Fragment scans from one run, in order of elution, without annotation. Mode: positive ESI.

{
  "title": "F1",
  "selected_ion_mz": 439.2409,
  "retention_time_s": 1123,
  "mz_array": [77.039, 105.034, 106.037, 201.131, 205.089, 215.106, 215.143, 229.159, 230.122, 243.136, 243.171, 257.191, 299.200, 300.198],
  "intensity_array": [601, 10000, 1163, 363, 728, 325, 470, 969, 333, 508, 889, 776, 1807, 338]
}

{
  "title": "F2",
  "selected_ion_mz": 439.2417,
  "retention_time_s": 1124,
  "mz_array": [77.038, 105.034, 106.039, 175.111, 205.093, 215.114, 215.141, 229.159, 243.133, 243.176, 257.196, 299.200, 300.207, 309.109],
  "intensity_array": [586, 10000, 723, 308, 473, 332, 302, 1089, 430, 1130, 608, 1731, 343, 490]
}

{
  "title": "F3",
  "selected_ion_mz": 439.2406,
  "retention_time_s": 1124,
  "mz_array": [77.039, 105.035, 106.037, 201.089, 201.140, 205.085, 215.111, 215.141, 229.162, 243.176, 257.195, 271.207, 299.204, 309.118],
  "intensity_array": [405, 10000, 701, 446, 381, 516, 369, 591, 1116, 799, 701, 516, 1992, 369]
}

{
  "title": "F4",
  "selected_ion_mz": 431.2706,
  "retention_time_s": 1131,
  "mz_array": [67.070, 69.070, 97.065, 115.076, 161.101, 189.095, 191.068, 205.087, 206.090, 219.099, 271.212, 283.128, 299.199, 395.255],
  "intensity_array": [759, 1593, 1741, 2257, 918, 865, 1603, 10000, 1466, 1782, 801, 1140, 1097, 1245]
}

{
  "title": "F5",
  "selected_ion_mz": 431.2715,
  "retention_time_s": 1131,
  "mz_array": [97.065, 115.078, 123.044, 161.097, 187.103, 191.070, 205.087, 206.094, 219.105, 243.178, 283.131, 299.199, 317.204, 395.258],
  "intensity_array": [2527, 2556, 1191, 1335, 1094, 1907, 10000, 1500, 1946, 958, 2942, 2323, 968, 1143]
}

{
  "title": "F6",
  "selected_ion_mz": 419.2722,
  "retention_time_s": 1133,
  "mz_array": [85.068, 147.046, 161.094, 187.146, 189.090, 191.077, 205.087, 206.099, 219.104, 243.163, 257.196, 299.202, 317.205, 317.274],
  "intensity_array": [1285, 842, 897, 648, 551, 1058, 10000, 1144, 1469, 1738, 562, 1252, 1296, 702]
}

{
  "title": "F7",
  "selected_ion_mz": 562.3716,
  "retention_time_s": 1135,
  "mz_array": [193.121, 194.131, 205.089, 206.086, 211.134, 212.138, 299.213, 326.265, 343.274, 509.320, 528.526],
  "intensity_array": [10000, 1338, 2137, 740, 4011, 517, 699, 497, 557, 567, 608]
}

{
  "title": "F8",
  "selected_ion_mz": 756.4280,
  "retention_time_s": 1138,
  "mz_array": [184.072, 435.279],
  "intensity_array": [10000, 7776]
}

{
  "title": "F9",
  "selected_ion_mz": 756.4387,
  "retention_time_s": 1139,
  "mz_array": [756.450, 756.680],
  "intensity_array": [10000, 706]
}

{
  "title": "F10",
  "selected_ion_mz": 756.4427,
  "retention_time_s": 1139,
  "mz_array": [756.445],
  "intensity_array": [10000]
}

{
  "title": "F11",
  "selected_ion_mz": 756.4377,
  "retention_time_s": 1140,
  "mz_array": [184.077, 440.233, 559.036, 756.444],
  "intensity_array": [793, 339, 332, 10000]
}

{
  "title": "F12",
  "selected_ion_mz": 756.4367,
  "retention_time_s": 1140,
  "mz_array": [184.071],
  "intensity_array": [10000]
}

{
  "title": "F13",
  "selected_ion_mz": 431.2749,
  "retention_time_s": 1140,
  "mz_array": [69.078, 161.098, 187.069, 189.092, 191.074, 205.087, 206.091, 215.105, 219.102, 229.165, 243.180, 259.131, 283.132, 299.203],
  "intensity_array": [1466, 2175, 797, 1742, 2432, 10000, 856, 955, 2313, 847, 955, 1024, 768, 1053]
}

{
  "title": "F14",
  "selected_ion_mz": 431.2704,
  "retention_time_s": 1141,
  "mz_array": [161.096, 187.080, 189.093, 191.071, 205.087, 206.091, 215.142, 219.105, 229.161, 243.169, 257.204, 283.135, 299.205, 317.225],
  "intensity_array": [842, 645, 787, 2253, 10000, 1385, 862, 1181, 794, 618, 638, 1195, 1582, 584]
}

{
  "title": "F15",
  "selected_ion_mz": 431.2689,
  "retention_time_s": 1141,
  "mz_array": [161.098, 187.075, 189.099, 191.081, 201.131, 205.086, 206.089, 219.102, 229.163, 243.174, 273.226, 283.142, 299.204, 317.214],
  "intensity_array": [1118, 482, 699, 1028, 456, 10000, 1791, 1234, 487, 487, 487, 922, 943, 842]
}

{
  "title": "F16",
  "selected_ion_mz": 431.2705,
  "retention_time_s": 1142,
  "mz_array": [113.062, 161.097, 191.072, 201.097, 205.087, 206.094, 215.143, 219.098, 229.156, 257.196, 283.182, 299.202, 300.206, 317.217],
  "intensity_array": [565, 627, 1953, 479, 10000, 1182, 833, 1082, 723, 512, 493, 1470, 517, 1240]
}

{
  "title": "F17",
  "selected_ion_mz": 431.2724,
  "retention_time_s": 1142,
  "mz_array": [69.070, 161.099, 191.069, 205.087, 206.089, 215.147, 219.102, 229.156, 243.139, 243.174, 257.185, 283.134, 299.205, 395.260],
  "intensity_array": [640, 851, 1021, 10000, 932, 570, 685, 1476, 578, 574, 836, 505, 1078, 574]
}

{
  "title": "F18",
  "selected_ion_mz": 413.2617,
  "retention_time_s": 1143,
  "mz_array": [69.071, 175.076, 187.075, 187.111, 189.097, 191.073, 201.085, 205.088, 206.091, 219.106, 243.173, 283.134, 299.204, 299.247],
  "intensity_array": [784, 591, 1161, 611, 815, 845, 835, 10000, 876, 906, 1028, 631, 825, 631]
}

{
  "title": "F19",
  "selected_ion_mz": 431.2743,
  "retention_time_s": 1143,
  "mz_array": [69.071, 161.097, 187.076, 191.072, 201.091, 205.087, 206.088, 215.144, 219.104, 229.163, 243.175, 257.188, 299.203, 317.214],
  "intensity_array": [526, 801, 453, 1499, 582, 10000, 1362, 411, 823, 896, 474, 286, 1126, 599]
}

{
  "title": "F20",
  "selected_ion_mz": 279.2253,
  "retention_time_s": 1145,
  "mz_array": [65.040, 67.055, 69.070, 79.054, 81.071, 83.086, 93.069, 95.085, 96.087, 107.085, 109.065, 109.101, 123.116, 137.135],
  "intensity_array": [532, 5898, 832, 1132, 10000, 1287, 909, 7236, 823, 1440, 617, 4099, 2367, 961]
}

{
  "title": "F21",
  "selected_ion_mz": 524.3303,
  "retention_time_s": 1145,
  "mz_array": [104.106, 184.070, 190.124, 205.083, 208.134, 250.984, 277.254, 506.333, 524.337],
  "intensity_array": [687, 780, 1421, 350, 2610, 410, 410, 350, 10000]
}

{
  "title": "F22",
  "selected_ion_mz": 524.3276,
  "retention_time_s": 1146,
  "mz_array": [104.104, 184.079, 190.126, 208.137],
  "intensity_array": [1292, 1569, 6644, 10000]
}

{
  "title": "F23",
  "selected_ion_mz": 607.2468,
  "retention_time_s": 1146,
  "mz_array": [299.206, 547.227, 607.251],
  "intensity_array": [433, 433, 10000]
}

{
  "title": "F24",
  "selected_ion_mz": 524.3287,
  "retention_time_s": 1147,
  "mz_array": [93.073, 121.101, 184.070, 190.123, 191.126, 205.097, 208.134, 209.140, 506.332],
  "intensity_array": [634, 624, 1358, 6750, 513, 684, 10000, 1307, 1036]
}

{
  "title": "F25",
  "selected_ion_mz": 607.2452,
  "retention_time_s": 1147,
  "mz_array": [299.201, 494.795, 547.263, 548.237, 607.254],
  "intensity_array": [287, 238, 517, 310, 10000]
}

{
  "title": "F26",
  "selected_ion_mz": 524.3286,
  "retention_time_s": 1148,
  "mz_array": [104.110, 133.087, 162.084, 177.107, 177.137, 184.073, 190.126, 191.129, 208.133, 209.136, 327.192, 328.206, 506.335, 507.329],
  "intensity_array": [966, 449, 483, 610, 551, 949, 5075, 898, 10000, 1034, 534, 449, 958, 457]
}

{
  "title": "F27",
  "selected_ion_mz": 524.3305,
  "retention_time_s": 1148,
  "mz_array": [104.115, 133.087, 184.075, 190.122, 191.122, 205.089, 205.220, 208.136, 209.140, 266.797, 327.220, 431.454, 506.323],
  "intensity_array": [432, 417, 895, 7163, 826, 394, 479, 10000, 1066, 401, 579, 409, 1027]
}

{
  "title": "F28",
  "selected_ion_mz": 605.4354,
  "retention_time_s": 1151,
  "mz_array": [205.085, 205.134, 206.089, 229.158, 243.170, 257.198, 299.200, 300.204, 300.241, 547.236, 551.409, 569.428, 570.408, 579.268],
  "intensity_array": [1979, 981, 895, 1687, 1290, 964, 10000, 1962, 1411, 1462, 1153, 3252, 1205, 1171]
}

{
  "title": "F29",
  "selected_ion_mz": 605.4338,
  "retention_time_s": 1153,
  "mz_array": [187.081, 201.085, 205.087, 227.131, 243.202, 253.195, 257.193, 299.201, 300.202, 547.244, 551.409, 569.416, 579.259],
  "intensity_array": [1984, 916, 2000, 916, 966, 916, 1610, 10000, 2712, 864, 2068, 3762, 898]
}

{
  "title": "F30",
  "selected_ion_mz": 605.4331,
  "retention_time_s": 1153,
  "mz_array": [187.073, 205.087, 229.159, 244.188, 271.217, 299.205, 300.202, 317.210, 318.211, 547.219, 551.408, 551.516, 569.414, 570.433],
  "intensity_array": [1510, 4148, 3174, 1567, 2103, 10000, 2659, 2295, 1300, 1338, 2734, 1644, 4551, 2295]
}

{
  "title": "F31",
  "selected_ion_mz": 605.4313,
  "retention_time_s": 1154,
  "mz_array": [205.089, 215.139, 229.158, 243.178, 243.250, 257.195, 299.202, 300.206, 317.215, 533.398, 551.409, 552.427, 569.418, 569.492],
  "intensity_array": [1526, 898, 1797, 1580, 812, 1602, 10000, 2932, 1375, 942, 2695, 1288, 3159, 1255]
}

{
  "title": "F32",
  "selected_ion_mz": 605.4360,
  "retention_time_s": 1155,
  "mz_array": [187.081, 205.088, 229.161, 243.175, 257.190, 271.208, 299.203, 300.200, 317.212, 551.407, 551.481, 552.402, 569.428, 570.429],
  "intensity_array": [618, 1837, 1342, 618, 610, 732, 10000, 1797, 1277, 1171, 1171, 1187, 2690, 1390]
}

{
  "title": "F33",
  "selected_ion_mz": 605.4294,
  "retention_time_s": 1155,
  "mz_array": [205.086, 206.100, 229.158, 243.171, 257.192, 271.213, 299.199, 300.203, 317.208, 551.416, 552.398, 569.418, 569.485, 570.423],
  "intensity_array": [2489, 836, 1920, 1440, 969, 1191, 10000, 2053, 916, 1609, 1111, 2534, 1858, 1582]
}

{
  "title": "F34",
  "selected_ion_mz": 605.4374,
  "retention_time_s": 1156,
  "mz_array": [187.079, 189.089, 205.087, 229.156, 243.174, 257.193, 271.210, 299.200, 300.207, 317.208, 551.421, 552.402, 569.417, 570.423],
  "intensity_array": [822, 613, 1357, 1420, 1086, 1179, 1357, 10000, 1785, 1521, 1475, 876, 3228, 1295]
}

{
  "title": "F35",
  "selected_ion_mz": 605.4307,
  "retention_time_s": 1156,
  "mz_array": [187.078, 205.088, 229.157, 243.184, 271.190, 271.242, 299.203, 300.204, 317.210, 551.401, 552.427, 569.421, 569.490, 570.424],
  "intensity_array": [822, 1788, 1367, 1819, 688, 760, 10000, 2097, 1583, 1932, 1254, 4153, 1542, 853]
}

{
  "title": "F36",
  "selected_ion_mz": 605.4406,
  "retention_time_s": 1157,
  "mz_array": [205.088, 229.118, 229.159, 241.160, 243.176, 271.203, 299.201, 299.357, 300.204, 317.213, 551.412, 552.408, 569.419, 570.434],
  "intensity_array": [2152, 770, 1799, 723, 1827, 659, 10000, 835, 3164, 2059, 1855, 1030, 3525, 1169]
}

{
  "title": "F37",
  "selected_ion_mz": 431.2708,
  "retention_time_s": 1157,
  "mz_array": [97.065, 98.069, 161.097, 189.090, 191.068, 205.085, 229.158, 243.165, 290.977, 299.207],
  "intensity_array": [10000, 669, 490, 735, 1065, 2092, 575, 584, 556, 792]
}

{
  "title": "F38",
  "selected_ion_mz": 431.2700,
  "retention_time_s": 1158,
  "mz_array": [79.053, 97.065, 98.070, 189.090, 199.150, 205.085, 243.169, 257.199, 272.206, 299.199],
  "intensity_array": [571, 10000, 1174, 561, 582, 2817, 919, 878, 541, 1021]
}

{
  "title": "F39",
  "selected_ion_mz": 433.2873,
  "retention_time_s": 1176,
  "mz_array": [71.086, 99.084, 161.099, 191.073, 205.088, 206.090, 219.104, 229.160, 243.170, 273.225, 299.202, 299.261, 300.198, 317.211],
  "intensity_array": [621, 1279, 780, 1674, 10000, 1219, 659, 526, 765, 390, 1177, 538, 428, 1317]
}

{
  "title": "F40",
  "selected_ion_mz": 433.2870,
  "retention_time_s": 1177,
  "mz_array": [71.086, 99.080, 161.097, 191.071, 205.087, 206.091, 215.145, 219.104, 229.158, 243.174, 257.193, 299.199, 317.213, 318.214],
  "intensity_array": [795, 1523, 641, 1202, 10000, 1373, 261, 955, 504, 430, 410, 1130, 912, 274]
}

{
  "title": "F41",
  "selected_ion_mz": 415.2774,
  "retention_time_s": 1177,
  "mz_array": [71.086, 99.080, 161.095, 161.135, 187.076, 187.169, 191.071, 201.118, 205.088, 206.089, 219.102, 229.171, 257.185, 299.202],
  "intensity_array": [1456, 1986, 1399, 452, 1074, 389, 1180, 749, 10000, 1632, 1131, 685, 657, 820]
}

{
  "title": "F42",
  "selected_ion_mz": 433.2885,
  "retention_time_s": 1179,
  "mz_array": [71.086, 99.081, 161.098, 187.074, 191.071, 205.087, 206.090, 219.102, 229.160, 243.172, 257.192, 299.200, 317.211, 318.218],
  "intensity_array": [960, 1521, 564, 250, 1190, 10000, 1129, 1006, 409, 332, 303, 797, 1043, 248]
}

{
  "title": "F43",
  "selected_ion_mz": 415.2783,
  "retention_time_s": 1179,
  "mz_array": [71.086, 99.080, 161.097, 177.057, 187.077, 191.072, 201.138, 205.088, 206.092, 215.140, 219.102, 229.161, 243.178, 299.205],
  "intensity_array": [1857, 1782, 1393, 503, 565, 1558, 339, 10000, 1118, 574, 1310, 434, 475, 442]
}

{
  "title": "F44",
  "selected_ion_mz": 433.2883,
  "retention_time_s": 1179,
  "mz_array": [71.086, 81.069, 99.081, 161.098, 187.077, 191.071, 205.087, 206.091, 219.103, 229.159, 243.173, 257.192, 299.201, 317.212],
  "intensity_array": [806, 245, 1270, 528, 228, 1277, 10000, 1242, 1000, 392, 298, 258, 872, 1170]
}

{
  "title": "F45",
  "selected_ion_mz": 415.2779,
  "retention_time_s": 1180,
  "mz_array": [71.086, 81.071, 99.082, 161.096, 187.076, 187.110, 189.091, 191.072, 205.088, 206.089, 215.154, 219.101, 229.159, 299.204],
  "intensity_array": [1523, 592, 1304, 1649, 662, 659, 381, 1348, 10000, 1262, 434, 1260, 375, 651]
}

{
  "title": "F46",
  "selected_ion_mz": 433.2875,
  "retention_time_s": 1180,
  "mz_array": [71.086, 99.081, 161.098, 187.075, 191.071, 205.087, 206.091, 219.103, 229.159, 243.174, 257.192, 299.201, 317.213, 318.216],
  "intensity_array": [759, 1376, 584, 264, 1160, 10000, 1226, 920, 492, 316, 321, 745, 1028, 218]
}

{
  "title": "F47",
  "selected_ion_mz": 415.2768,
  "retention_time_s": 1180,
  "mz_array": [71.086, 81.070, 99.080, 161.096, 187.076, 189.094, 191.071, 201.126, 205.087, 206.089, 219.102, 229.159, 257.190, 299.202],
  "intensity_array": [1821, 901, 1843, 1565, 901, 431, 1659, 523, 10000, 1302, 1110, 682, 486, 626]
}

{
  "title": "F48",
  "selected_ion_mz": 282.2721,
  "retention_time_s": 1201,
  "mz_array": [69.070, 71.087, 81.071, 83.085, 93.069, 95.087, 97.065, 97.103, 100.076, 107.085, 109.102, 111.079, 114.092, 121.103],
  "intensity_array": [7158, 1890, 2158, 10000, 2024, 3210, 2761, 4893, 4565, 3037, 2427, 2312, 2788, 2708]
}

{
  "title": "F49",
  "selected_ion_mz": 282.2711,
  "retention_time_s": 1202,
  "mz_array": [69.070, 71.085, 81.070, 83.086, 93.070, 95.087, 97.067, 97.102, 100.077, 107.085, 109.102, 111.081, 111.117, 114.092],
  "intensity_array": [10000, 2627, 4434, 9688, 3320, 4492, 2537, 6128, 4731, 2401, 2123, 2168, 2103, 4026]
}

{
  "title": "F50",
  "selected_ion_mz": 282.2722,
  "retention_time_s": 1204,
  "mz_array": [67.055, 69.070, 71.087, 81.071, 83.085, 85.101, 95.086, 97.064, 97.102, 100.075, 107.085, 109.101, 111.118, 135.118],
  "intensity_array": [2113, 10000, 2930, 4814, 9844, 2307, 2450, 2561, 7568, 4089, 2820, 2534, 2236, 2113]
}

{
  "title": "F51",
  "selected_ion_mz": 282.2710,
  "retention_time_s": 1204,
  "mz_array": [69.071, 71.085, 81.072, 83.086, 86.060, 93.069, 95.085, 97.065, 97.102, 100.075, 109.101, 111.081, 114.093, 121.104],
  "intensity_array": [10000, 3191, 2788, 9712, 1819, 3184, 2307, 2620, 6099, 3435, 2216, 2559, 3037, 3018]
}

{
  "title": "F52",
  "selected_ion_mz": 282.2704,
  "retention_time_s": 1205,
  "mz_array": [69.070, 71.086, 81.070, 83.085, 86.061, 93.071, 95.085, 97.065, 97.102, 100.077, 107.087, 111.081, 114.091, 121.102],
  "intensity_array": [7979, 2114, 2610, 10000, 2072, 1975, 3210, 2922, 5864, 3057, 1682, 2141, 1709, 1821]
}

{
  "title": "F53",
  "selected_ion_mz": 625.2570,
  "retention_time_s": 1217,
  "mz_array": [413.336, 538.254, 565.249, 566.226, 581.275, 607.256, 608.256, 623.461],
  "intensity_array": [5484, 10000, 6127, 6665, 7095, 8064, 5484, 5267]
}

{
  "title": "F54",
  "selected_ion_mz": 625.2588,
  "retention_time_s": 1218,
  "mz_array": [432.929, 477.251, 521.277, 536.310, 538.286, 539.241, 565.262, 565.383, 566.253, 581.267, 582.285, 607.257, 608.265, 609.275],
  "intensity_array": [4211, 4211, 4360, 4738, 7593, 4738, 10000, 5487, 8123, 7672, 4662, 4586, 7520, 4287]
}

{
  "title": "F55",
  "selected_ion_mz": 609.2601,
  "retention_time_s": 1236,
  "mz_array": [591.260, 592.245, 593.243],
  "intensity_array": [10000, 2823, 2392]
}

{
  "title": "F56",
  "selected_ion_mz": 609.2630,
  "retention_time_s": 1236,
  "mz_array": [550.259, 559.223, 591.253, 592.266, 609.267],
  "intensity_array": [141, 261, 1617, 531, 10000]
}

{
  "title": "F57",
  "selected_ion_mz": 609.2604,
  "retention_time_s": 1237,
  "mz_array": [531.233, 531.330, 532.235, 549.258, 550.237, 559.239, 560.239, 577.245, 578.239, 591.262, 591.407, 591.489, 592.268, 593.274],
  "intensity_array": [3668, 1283, 1381, 1020, 905, 1431, 1102, 1629, 1086, 10000, 1283, 1118, 4556, 1102]
}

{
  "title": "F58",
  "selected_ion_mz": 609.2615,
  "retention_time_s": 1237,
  "mz_array": [102.083, 480.687, 486.223, 531.249, 532.246, 541.199, 550.263, 559.221, 560.245, 577.303, 577.875, 591.265, 592.271, 593.279],
  "intensity_array": [506, 506, 584, 2192, 662, 487, 652, 1159, 584, 565, 594, 10000, 3243, 808]
}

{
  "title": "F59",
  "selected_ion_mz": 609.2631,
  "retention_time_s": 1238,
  "mz_array": [531.247, 549.243, 559.242, 577.255, 591.261, 591.383, 592.265, 593.260, 609.271],
  "intensity_array": [120, 65, 96, 95, 1016, 131, 558, 72, 10000]
}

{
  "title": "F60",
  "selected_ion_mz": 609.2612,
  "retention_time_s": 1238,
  "mz_array": [513.243, 531.234, 549.259, 559.248, 591.261, 592.266, 593.259],
  "intensity_array": [464, 1719, 554, 1063, 10000, 4819, 820]
}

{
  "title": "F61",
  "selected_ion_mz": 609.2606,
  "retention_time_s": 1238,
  "mz_array": [531.241, 532.252, 550.259, 559.231, 577.248, 591.258, 592.262, 593.261, 593.316],
  "intensity_array": [1350, 651, 875, 898, 623, 10000, 3986, 1017, 656]
}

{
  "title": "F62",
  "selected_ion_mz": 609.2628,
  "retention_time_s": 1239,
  "mz_array": [531.241, 532.244, 549.249, 550.265, 559.242, 591.256, 591.447, 592.266, 593.285],
  "intensity_array": [982, 718, 529, 628, 759, 10000, 635, 3312, 738]
}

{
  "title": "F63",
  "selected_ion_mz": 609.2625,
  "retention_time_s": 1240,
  "mz_array": [531.248, 532.253, 549.245, 559.232, 591.264, 592.266, 593.279],
  "intensity_array": [1222, 738, 644, 952, 10000, 3673, 671]
}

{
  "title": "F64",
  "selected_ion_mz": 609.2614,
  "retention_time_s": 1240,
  "mz_array": [531.239, 532.273, 559.242, 591.262, 592.266, 593.267],
  "intensity_array": [1055, 544, 1043, 10000, 4080, 758]
}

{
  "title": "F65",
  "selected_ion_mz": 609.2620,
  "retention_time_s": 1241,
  "mz_array": [531.239, 550.254, 559.236, 591.260, 592.263, 593.266],
  "intensity_array": [1331, 632, 1181, 10000, 3504, 788]
}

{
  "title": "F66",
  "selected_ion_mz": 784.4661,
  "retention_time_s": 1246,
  "mz_array": [184.075, 503.222, 724.385, 724.447],
  "intensity_array": [6585, 6585, 6341, 10000]
}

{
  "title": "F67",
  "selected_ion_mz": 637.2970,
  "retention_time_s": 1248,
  "mz_array": [239.058, 393.087, 525.182, 525.246, 581.244, 582.245, 582.288, 583.249],
  "intensity_array": [539, 605, 1310, 506, 10000, 2926, 1857, 555]
}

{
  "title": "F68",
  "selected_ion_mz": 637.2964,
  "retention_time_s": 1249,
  "mz_array": [337.025, 393.086, 525.186, 526.172, 581.246, 582.248, 583.241],
  "intensity_array": [484, 1273, 804, 402, 10000, 3067, 380]
}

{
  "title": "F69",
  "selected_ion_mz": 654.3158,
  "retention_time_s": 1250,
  "mz_array": [191.123, 313.267, 581.247, 582.255, 637.305, 637.459, 638.309, 639.311, 639.383],
  "intensity_array": [699, 555, 2031, 977, 10000, 1043, 3096, 1066, 877]
}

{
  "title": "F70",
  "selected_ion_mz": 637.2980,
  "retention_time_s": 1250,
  "mz_array": [147.122, 393.098, 525.185, 526.176, 581.242, 582.246, 583.261, 637.302],
  "intensity_array": [281, 276, 1063, 261, 7471, 2278, 636, 10000]
}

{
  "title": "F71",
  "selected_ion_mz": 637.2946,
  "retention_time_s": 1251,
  "mz_array": [83.049, 353.915, 393.077, 431.019, 525.183, 526.173, 526.234, 578.128, 581.241, 582.254, 583.240, 637.303],
  "intensity_array": [270, 270, 408, 397, 1135, 518, 270, 270, 8164, 3191, 457, 10000]
}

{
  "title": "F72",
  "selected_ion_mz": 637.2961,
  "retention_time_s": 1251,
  "mz_array": [337.027, 393.096, 525.177, 526.183, 581.244, 582.248, 583.246, 583.340, 623.866, 637.303],
  "intensity_array": [255, 530, 1074, 299, 6963, 2336, 828, 318, 260, 10000]
}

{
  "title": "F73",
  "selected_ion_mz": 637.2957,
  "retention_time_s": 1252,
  "mz_array": [525.185, 581.246, 582.241, 583.249, 617.209],
  "intensity_array": [1313, 10000, 3894, 668, 503]
}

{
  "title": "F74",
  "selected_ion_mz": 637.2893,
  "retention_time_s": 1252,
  "mz_array": [300.117, 393.077, 525.193, 526.165, 581.246, 582.245, 582.322, 583.246, 583.336],
  "intensity_array": [588, 722, 1628, 588, 10000, 3362, 1525, 588, 608]
}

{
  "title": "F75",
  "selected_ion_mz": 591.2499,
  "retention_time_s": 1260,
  "mz_array": [241.185, 313.291, 409.378, 589.249],
  "intensity_array": [6750, 7629, 6250, 10000]
}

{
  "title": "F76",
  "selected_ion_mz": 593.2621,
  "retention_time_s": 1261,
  "mz_array": [523.286, 591.269, 591.392],
  "intensity_array": [1377, 10000, 2052]
}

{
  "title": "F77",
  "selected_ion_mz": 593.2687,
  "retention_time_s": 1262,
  "mz_array": [417.010, 533.260, 534.274, 591.269, 593.276],
  "intensity_array": [243, 280, 229, 1532, 10000]
}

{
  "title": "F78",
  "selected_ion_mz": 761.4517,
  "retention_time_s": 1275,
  "mz_array": [191.107, 229.125, 243.140, 273.149, 275.167, 276.171, 299.211, 409.234, 427.244, 428.251, 469.296, 470.303, 743.459, 744.461],
  "intensity_array": [2146, 2747, 1261, 1343, 10000, 2207, 1038, 1608, 2878, 875, 2695, 1119, 783, 1048]
}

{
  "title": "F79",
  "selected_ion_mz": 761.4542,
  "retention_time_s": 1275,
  "mz_array": [191.109, 229.123, 243.139, 261.156, 274.161, 275.164, 276.165, 276.214, 409.247, 427.244, 469.311, 470.290, 743.459, 743.547],
  "intensity_array": [1137, 1957, 1255, 689, 586, 10000, 2433, 765, 1295, 1737, 1289, 813, 1282, 579]
}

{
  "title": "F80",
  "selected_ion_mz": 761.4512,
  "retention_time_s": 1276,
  "mz_array": [191.106, 205.086, 229.123, 243.140, 244.138, 261.154, 275.165, 276.167, 409.243, 427.247, 427.305, 469.299, 470.299, 743.444],
  "intensity_array": [1656, 831, 1738, 2588, 820, 1183, 10000, 2002, 1071, 2172, 855, 1897, 1235, 925]
}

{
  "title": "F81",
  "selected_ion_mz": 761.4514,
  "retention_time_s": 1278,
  "mz_array": [191.106, 229.121, 243.141, 244.143, 261.149, 275.165, 276.170, 315.196, 339.188, 409.245, 427.254, 428.257, 469.302, 743.477],
  "intensity_array": [3352, 1755, 8096, 1216, 4309, 10000, 1699, 1207, 1318, 2759, 3408, 1290, 1663, 1569]
}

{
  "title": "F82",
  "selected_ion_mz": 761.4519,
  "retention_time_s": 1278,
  "mz_array": [191.110, 229.121, 230.128, 243.140, 244.147, 261.150, 275.166, 276.169, 299.199, 409.241, 427.251, 469.304, 743.449, 744.456],
  "intensity_array": [3562, 3472, 1097, 10000, 1299, 4602, 9990, 1411, 1198, 2900, 3672, 2329, 1736, 1377]
}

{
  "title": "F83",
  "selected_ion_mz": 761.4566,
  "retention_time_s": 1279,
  "mz_array": [191.110, 229.120, 230.133, 243.139, 261.152, 262.157, 275.165, 299.202, 339.204, 409.237, 427.247, 428.255, 469.295, 743.441],
  "intensity_array": [3354, 1708, 1495, 10000, 4771, 1301, 5645, 1327, 1549, 2283, 3071, 1451, 1354, 1664]
}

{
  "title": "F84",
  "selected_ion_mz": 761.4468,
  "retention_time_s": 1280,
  "mz_array": [191.111, 229.127, 243.141, 244.144, 261.150, 275.164, 276.168, 299.201, 339.188, 409.233, 410.233, 427.252, 655.405, 743.441],
  "intensity_array": [2123, 2866, 10000, 1783, 7046, 5483, 1838, 2637, 1422, 2866, 1466, 4824, 1422, 2517]
}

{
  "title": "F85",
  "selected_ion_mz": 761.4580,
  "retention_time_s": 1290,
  "mz_array": [71.051, 81.067, 205.096, 213.121, 229.121, 243.144, 275.169, 275.257, 276.165, 299.222, 409.238, 427.250, 428.247, 469.319],
  "intensity_array": [616, 705, 546, 546, 1162, 735, 10000, 705, 2274, 566, 685, 1967, 576, 2135]
}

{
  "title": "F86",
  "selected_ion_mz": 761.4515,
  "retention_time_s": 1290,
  "mz_array": [184.073, 191.104, 229.127, 275.166, 276.167, 299.200, 409.256, 409.306, 427.250, 469.297, 469.381, 470.297, 487.305, 725.444],
  "intensity_array": [391, 1174, 623, 10000, 1848, 732, 667, 544, 1239, 2369, 659, 1007, 812, 406]
}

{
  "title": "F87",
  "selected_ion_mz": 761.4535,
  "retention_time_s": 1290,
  "mz_array": [191.115, 229.120, 237.152, 275.165, 276.169, 391.228, 409.250, 427.252, 451.268, 469.296, 470.316, 487.303, 725.432, 743.443],
  "intensity_array": [825, 688, 342, 10000, 1660, 342, 454, 1084, 513, 2603, 601, 493, 317, 449]
}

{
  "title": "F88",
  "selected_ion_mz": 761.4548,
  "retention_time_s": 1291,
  "mz_array": [191.109, 205.090, 229.119, 275.166, 276.165, 409.257, 427.254, 427.317, 428.256, 469.296, 469.427, 470.294, 471.304, 488.308],
  "intensity_array": [1273, 444, 596, 10000, 2070, 526, 1437, 770, 786, 2406, 493, 829, 434, 504]
}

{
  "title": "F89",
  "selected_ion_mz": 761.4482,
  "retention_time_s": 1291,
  "mz_array": [153.092, 191.105, 229.123, 275.165, 276.170, 277.167, 299.199, 317.215, 409.233, 409.276, 427.260, 469.296, 470.304, 487.318],
  "intensity_array": [382, 1444, 660, 10000, 1868, 358, 475, 354, 447, 403, 877, 1956, 837, 539]
}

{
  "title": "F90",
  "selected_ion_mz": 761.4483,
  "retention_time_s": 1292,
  "mz_array": [191.109, 229.126, 257.159, 275.166, 276.175, 299.201, 409.242, 427.246, 428.248, 469.294, 470.304, 487.309, 488.318, 743.436],
  "intensity_array": [1083, 468, 547, 10000, 1993, 515, 510, 1373, 442, 3047, 836, 621, 421, 531]
}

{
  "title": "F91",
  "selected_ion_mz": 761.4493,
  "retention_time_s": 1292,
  "mz_array": [153.093, 191.111, 229.123, 257.146, 275.165, 276.169, 277.167, 299.198, 409.243, 427.252, 469.299, 470.292, 487.306, 743.443],
  "intensity_array": [384, 892, 367, 491, 10000, 1771, 431, 739, 388, 1229, 2014, 739, 751, 397]
}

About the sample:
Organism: Eremophila subfloccosa
Instrument: micrOTOF-Q II
Study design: Leaf extracts of 291 species and subspecies of the plant tribe Myoporeae, mainly Eremophila, were profiled by untargeted LC-MS/MS to build a molecular network of chemical diversity. Samples are grouped by phylogenetic clade, leaf traits, pollination, distribution and traditional use. Pooled QC samples are included.
Phylogenetic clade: h14
Setting: eremean
Material: leaf extract
Title: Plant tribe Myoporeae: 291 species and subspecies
